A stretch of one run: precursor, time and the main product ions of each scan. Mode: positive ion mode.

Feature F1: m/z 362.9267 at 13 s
strong (>30%): 191.0411
medium (5-30%): 184.0955 191.0767 104.9926 90.9774 125.0232 134.0191 214.0054 185.1005 120.0057 132.0031 361.2414 173.0320 177.0242 158.9656 203.0501
weak (<5%): 117.0461 306.9789 80.9468

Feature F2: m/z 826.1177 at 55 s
strong (>30%): 622.0290 188.0718
medium (5-30%): 623.0289 205.0967 189.0742

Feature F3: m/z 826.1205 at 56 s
strong (>30%): 622.0294 188.0715
medium (5-30%): 623.0339 205.0985 189.0740

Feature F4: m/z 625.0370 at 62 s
strong (>30%): 622.0289
medium (5-30%): 623.0317 540.0060
weak (<5%): 477.9897 558.0172

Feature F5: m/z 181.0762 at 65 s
strong (>30%): 124.0510
medium (5-30%): 181.0725 96.0570 125.0523 123.0818

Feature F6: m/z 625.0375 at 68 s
strong (>30%): 622.0287
medium (5-30%): 623.0317 540.0067
weak (<5%): 477.9893

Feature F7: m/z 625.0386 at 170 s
strong (>30%): 622.0288
medium (5-30%): 623.0316 540.0061
weak (<5%): 477.9898

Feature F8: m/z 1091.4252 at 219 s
strong (>30%): 740.2873 869.3252 497.2020 741.2874
medium (5-30%): 611.2364 382.1748 852.3062 498.2014 824.3080 612.2332 723.2599 595.2335 354.1784 359.1179 594.2159 926.3419 1091.4285 870.3174 373.1358 244.0948 268.1318 1074.4031 742.2834 909.3242 240.1350 583.2509 927.3512 473.1627

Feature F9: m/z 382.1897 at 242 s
strong (>30%): 382.1890
medium (5-30%): 233.0710 349.1817 305.1558 379.6845 123.0829 251.0808 183.0744 195.1006 209.0791 89.0598 163.0734 252.0849 171.0343 379.1756 347.1662 375.1904 123.0415 111.0799 279.0807 245.0066 133.0870 181.0834

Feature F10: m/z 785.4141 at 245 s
strong (>30%): 785.4133
weak (<5%): 133.0849

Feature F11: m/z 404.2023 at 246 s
strong (>30%): 404.2008
medium (5-30%): 375.1988 181.0833 197.0772 349.1855 255.1223 109.0654 171.0352 393.2147 401.6882 123.0807 277.0984 69.0334 99.0429 133.0881 221.0731 95.0496 113.0596 139.0721 179.0705 329.1569 401.1946 137.0563 209.1204 379.6873
weak (<5%): 279.1475

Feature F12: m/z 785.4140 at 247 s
strong (>30%): 785.4134
weak (<5%): 134.0895 209.0881 399.2016 404.1999 429.2059 283.1231 397.1903 403.1932 223.1114 123.0802 249.1048

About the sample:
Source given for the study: Homo sapiens
Mass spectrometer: maXis
Sample: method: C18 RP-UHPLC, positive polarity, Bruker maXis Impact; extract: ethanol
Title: CIAO C18-LC-MS/MS Positive Polarity
Repository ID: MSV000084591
